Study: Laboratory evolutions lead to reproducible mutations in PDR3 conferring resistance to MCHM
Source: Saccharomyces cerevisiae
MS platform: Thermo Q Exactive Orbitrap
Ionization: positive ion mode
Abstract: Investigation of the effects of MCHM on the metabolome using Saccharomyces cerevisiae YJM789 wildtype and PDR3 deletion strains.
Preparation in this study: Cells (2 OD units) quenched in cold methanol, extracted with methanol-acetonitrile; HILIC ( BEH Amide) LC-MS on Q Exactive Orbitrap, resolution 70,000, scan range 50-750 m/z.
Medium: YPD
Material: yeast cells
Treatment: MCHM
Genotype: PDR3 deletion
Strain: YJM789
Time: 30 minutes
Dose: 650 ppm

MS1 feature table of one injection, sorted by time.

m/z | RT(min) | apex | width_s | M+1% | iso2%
389.203 | 1.98 | 3.2e5 | 6 | - | -
204.087 | 1.98 | 3.1e5 | 6 | - | -
351.176 | 1.98 | 2.1e5 | 15 | - | -
60.082 | 1.98 | 2.0e5 | 30 | - | -
261.163 | 1.98 | 1.3e5 | 4 | - | -
499.251 | 1.99 | 2.6e6 | 3 | 25 | -
527.283 | 1.99 | 1.5e6 | 4 | - | -
531.278 | 1.99 | 1.5e6 | 3 | - | -
259.108 | 1.99 | 1.1e6 | 5 | - | -
432.209 | 1.99 | 1.1e6 | 9 | - | -
184.074 | 1.99 | 7.9e5 | 5 | - | -
683.373 | 1.99 | 7.7e5 | 5 | - | -
196.085 | 1.99 | 7.0e5 | 3 | - | -
199.083 | 1.99 | 6.0e5 | 3 | - | -
444.245 | 1.99 | 6.0e5 | 4 | - | -
616.295 | 1.99 | 5.7e5 | 4 | - | -
64.527 | 1.99 | 4.3e5 | 5 | - | -
167.093 | 1.99 | 4.1e5 | 2 | - | -
270.106 | 1.99 | 3.1e5 | 7 | - | -
83.072 | 1.99 | 2.7e5 | 18 | - | -
243.102 | 1.99 | 1.6e5 | 26 | - | -
138.066 | 1.99 | 1.3e5 | 30 | - | -
83.053 | 1.99 | 1.3e5 | 13 | - | -
204.098 | 2.00 | 2.6e6 | 4 | - | -
296.066 | 2.00 | 1.7e6 | 5 | - | -
238.045 | 2.00 | 1.6e6 | 3 | - | -
742.410 | 2.00 | 1.4e6 | 4 | - | -
198.053 | 2.00 | 1.2e6 | 3 | - | -
170.045 | 2.00 | 1.0e6 | 3 | - | -
104.107 | 2.00 | 9.2e5 | 7 | - | -
465.207 | 2.00 | 8.4e5 | 3 | - | -
537.195 | 2.00 | 7.2e5 | 3 | - | -
574.130 | 2.00 | 7.2e5 | 3 | - | -
227.064 | 2.00 | 5.5e5 | 3 | - | -
58.066 | 2.00 | 5.4e5 | 5 | - | -
206.080 | 2.00 | 4.9e5 | 4 | - | -
457.241 | 2.00 | 2.8e5 | 5 | - | -
62.061 | 2.00 | 2.6e5 | 4 | - | -
197.545 | 2.00 | 2.4e5 | 6 | - | -
141.066 | 2.00 | 2.2e5 | 5 | - | -
559.273 | 2.00 | 2.1e5 | 6 | - | -
495.257 | 2.00 | 1.8e5 | 5 | - | -
275.258 | 2.00 | 1.2e5 | 27 | - | -
371.709 | 2.02 | 2.5e6 | 3 | - | -
276.156 | 2.02 | 1.8e6 | 3 | - | -
347.193 | 2.02 | 1.8e6 | 3 | - | -
450.199 | 2.02 | 1.7e6 | 4 | - | -
445.241 | 2.02 | 1.7e6 | 3 | - | -
514.263 | 2.02 | 1.3e6 | 4 | - | -
169.097 | 2.02 | 1.2e6 | 3 | - | -
735.331 | 2.02 | 1.1e6 | 3 | 35 | -
644.326 | 2.02 | 1.1e6 | 3 | - | -
501.268 | 2.02 | 9.4e5 | 3 | - | -
515.246 | 2.02 | 5.8e5 | 4 | - | -
536.245 | 2.02 | 5.4e5 | 2 | - | -
424.102 | 2.02 | 2.9e5 | 3 | - | -
444.210 | 2.02 | 2.6e5 | 5 | - | -
332.146 | 2.02 | 1.7e5 | 6 | - | -
292.151 | 2.02 | 1.6e5 | 6 | - | -
126.055 | 2.02 | 1.4e5 | 11 | - | -
128.107 | 2.02 | 1.2e5 | 19 | - | -
592.273 | 2.03 | 2.5e6 | 3 | 27 | -
267.109 | 2.03 | 2.3e6 | 5 | 12 | -
400.219 | 2.03 | 1.4e6 | 6 | 14 | -
275.135 | 2.03 | 1.2e6 | 3 | - | -
198.085 | 2.03 | 1.1e6 | 3 | - | -
70.066 | 2.03 | 7.2e5 | 10 | - | -
113.071 | 2.03 | 5.4e5 | 6 | - | -
237.091 | 2.03 | 4.4e5 | 3 | - | -
328.174 | 2.04 | 1.2e6 | 4 | - | -
377.149 | 2.04 | 1.2e6 | 3 | - | -
298.101 | 2.04 | 9.0e5 | 3 | - | -
677.323 | 2.04 | 9.0e5 | 3 | 29 | -
491.210 | 2.04 | 6.8e5 | 3 | - | -
510.218 | 2.04 | 5.7e5 | 4 | - | -
231.098 | 2.04 | 5.4e5 | 3 | - | -
570.289 | 2.04 | 5.0e5 | 2 | - | -
419.177 | 2.04 | 2.6e5 | 3 | - | -
122.082 | 2.04 | 2.5e5 | 6 | - | -
404.214 | 2.04 | 1.4e5 | 5 | - | -
390.199 | 2.04 | 1.3e5 | 12 | - | -
585.288 | 2.06 | 2.7e6 | 3 | 32 | -
519.205 | 2.06 | 1.5e6 | 3 | - | -
431.214 | 2.06 | 1.4e6 | 2 | - | -
223.075 | 2.06 | 9.1e5 | 3 | - | -
402.199 | 2.06 | 8.0e5 | 4 | - | -
230.114 | 2.06 | 6.4e5 | 4 | - | -
416.178 | 2.06 | 6.1e5 | 3 | - | -
440.226 | 2.06 | 4.4e5 | 2 | - | -
545.257 | 2.06 | 3.9e5 | 2 | - | -
282.119 | 2.06 | 3.8e5 | 8 | - | -
416.214 | 2.06 | 3.3e5 | 8 | - | -
246.109 | 2.06 | 3.2e5 | 4 | - | -
287.135 | 2.06 | 2.5e5 | 8 | - | -
320.128 | 2.06 | 2.4e5 | 3 | - | -
230.248 | 2.06 | 1.3e5 | 6 | - | -
141.114 | 2.06 | 1.2e5 | 7 | - | -
519.241 | 2.07 | 2.7e6 | 3 | 24 | -
306.130 | 2.07 | 2.0e6 | 9 | 10 | -
173.056 | 2.07 | 9.0e5 | 4 | - | -
342.140 | 2.07 | 7.9e5 | 3 | - | -
347.156 | 2.07 | 6.9e5 | 7 | - | -
245.077 | 2.07 | 4.7e5 | 4 | - | -
343.173 | 2.07 | 3.5e5 | 4 | - | -
127.051 | 2.07 | 1.7e5 | 10 | - | -
318.130 | 2.08 | 2.3e6 | 3 | - | -
310.114 | 2.08 | 2.3e6 | 5 | 14 | -
361.172 | 2.08 | 1.3e6 | 6 | - | -
556.273 | 2.08 | 1.0e6 | 4 | - | -
365.113 | 2.08 | 9.5e5 | 3 | - | -
592.784 | 2.08 | 5.5e5 | 3 | 77 | -
558.290 | 2.08 | 3.8e5 | 6 | - | -
726.378 | 2.08 | 3.3e5 | 3 | - | -
292.103 | 2.08 | 2.9e5 | 4 | - | -
348.141 | 2.08 | 2.7e5 | 4 | - | -
57.046 | 2.08 | 2.1e5 | 57 | - | -
425.215 | 2.08 | 1.3e5 | 18 | - | -
337.315 | 2.08 | 1.2e5 | 19 | - | -
83.039 | 2.08 | 1.2e5 | 18 | - | -
448.204 | 2.08 | 1.1e5 | 4 | - | -
359.156 | 2.10 | 2.3e6 | 3 | - | -
431.225 | 2.10 | 2.1e6 | 3 | - | -
584.305 | 2.10 | 2.1e6 | 4 | 31 | -
376.183 | 2.10 | 1.9e6 | 3 | - | -
388.183 | 2.10 | 1.8e6 | 4 | - | -
234.098 | 2.10 | 1.7e6 | 5 | - | -
501.231 | 2.10 | 1.1e6 | 3 | - | -
606.286 | 2.10 | 5.0e5 | 2 | - | -
260.053 | 2.10 | 3.9e5 | 8 | - | -
720.368 | 2.10 | 2.5e5 | 3 | - | -
134.050 | 2.10 | 1.8e5 | 5 | - | -
149.024 | 2.10 | 1.4e5 | 22 | - | -
103.070 | 2.10 | 1.3e5 | 22 | - | -
304.300 | 2.10 | 1.1e5 | 12 | - | -
389.167 | 2.10 | 1.0e5 | 6 | - | -
267.172 | 2.11 | 1.5e6 | 38 | - | -
447.219 | 2.11 | 1.5e6 | 2 | - | -
506.192 | 2.11 | 1.3e6 | 3 | - | -
385.170 | 2.11 | 1.1e6 | 3 | - | -
249.072 | 2.11 | 1.1e6 | 4 | - | -
306.094 | 2.11 | 1.1e6 | 5 | - | -
496.265 | 2.11 | 6.1e5 | 5 | 57 | -
642.309 | 2.11 | 6.0e5 | 4 | 38 | -
331.162 | 2.11 | 5.8e5 | 11 | - | -
550.119 | 2.11 | 5.8e5 | 2 | - | -
305.146 | 2.11 | 4.8e5 | 4 | - | -
193.089 | 2.11 | 4.2e5 | 3 | - | -
450.256 | 2.11 | 3.4e5 | 3 | - | -
381.188 | 2.11 | 1.5e5 | 9 | - | -
141.091 | 2.11 | 1.0e5 | 16 | - | -
487.252 | 2.12 | 1.6e6 | 3 | - | -
315.167 | 2.12 | 1.6e6 | 4 | - | -
299.172 | 2.12 | 1.0e6 | 3 | - | -
487.215 | 2.12 | 8.9e5 | 6 | 23 | -
223.075 | 2.12 | 8.0e5 | 4 | - | -
333.141 | 2.12 | 6.7e5 | 4 | - | -
294.112 | 2.12 | 6.5e5 | 6 | - | -
404.178 | 2.12 | 5.3e5 | 3 | - | -
217.082 | 2.12 | 4.6e5 | 4 | - | -
221.170 | 2.12 | 4.6e5 | 5 | - | -
278.135 | 2.12 | 4.2e5 | 6 | - | -
377.167 | 2.12 | 4.2e5 | 3 | - | -
335.074 | 2.12 | 2.9e5 | 4 | - | -
387.188 | 2.12 | 2.9e5 | 4 | - | -
334.125 | 2.12 | 2.8e5 | 4 | - | -
114.517 | 2.12 | 1.5e5 | 26 | - | -
90.977 | 2.12 | 1.4e5 | 6 | - | -
174.077 | 2.12 | 9.5e4 | 4 | - | -
531.242 | 2.14 | 2.6e6 | 3 | 24 | -
145.061 | 2.14 | 1.7e6 | 4 | - | -
705.321 | 2.14 | 1.6e6 | 3 | 35 | -
400.194 | 2.14 | 1.3e6 | 3 | 19 | -
164.075 | 2.14 | 9.9e5 | 3 | - | -
417.198 | 2.14 | 7.8e5 | 2 | - | -
474.220 | 2.14 | 5.5e5 | 3 | - | -
375.151 | 2.14 | 4.4e5 | 3 | - | -
345.141 | 2.14 | 2.6e5 | 6 | - | -
284.086 | 2.14 | 1.6e5 | 6 | - | -
134.081 | 2.14 | 1.4e5 | 16 | - | -
712.363 | 2.15 | 2.5e6 | 4 | 37 | -
602.279 | 2.15 | 2.0e6 | 6 | - | -
579.245 | 2.15 | 1.8e6 | 3 | 23 | -
603.282 | 2.15 | 1.7e6 | 5 | 29 | -
164.092 | 2.15 | 1.5e6 | 3 | - | -
285.167 | 2.15 | 1.1e6 | 3 | - | -
734.345 | 2.15 | 6.7e5 | 3 | - | -
358.172 | 2.15 | 5.9e5 | 6 | - | -
625.264 | 2.15 | 5.9e5 | 4 | 32 | -
302.144 | 2.15 | 5.8e5 | 4 | 25 | -
641.326 | 2.15 | 5.3e5 | 2 | - | -
309.130 | 2.15 | 3.8e5 | 6 | - | -
356.685 | 2.15 | 3.1e5 | 3 | - | -
360.188 | 2.15 | 2.8e5 | 11 | - | -
373.172 | 2.15 | 2.5e5 | 5 | - | -
129.055 | 2.15 | 2.5e5 | 4 | - | -
256.176 | 2.15 | 1.3e5 | 23 | - | -
185.984 | 2.15 | 1.2e5 | 21 | - | -
613.295 | 2.16 | 2.3e6 | 3 | 30 | -
187.072 | 2.16 | 1.1e6 | 4 | - | -
315.077 | 2.16 | 7.1e5 | 5 | - | -
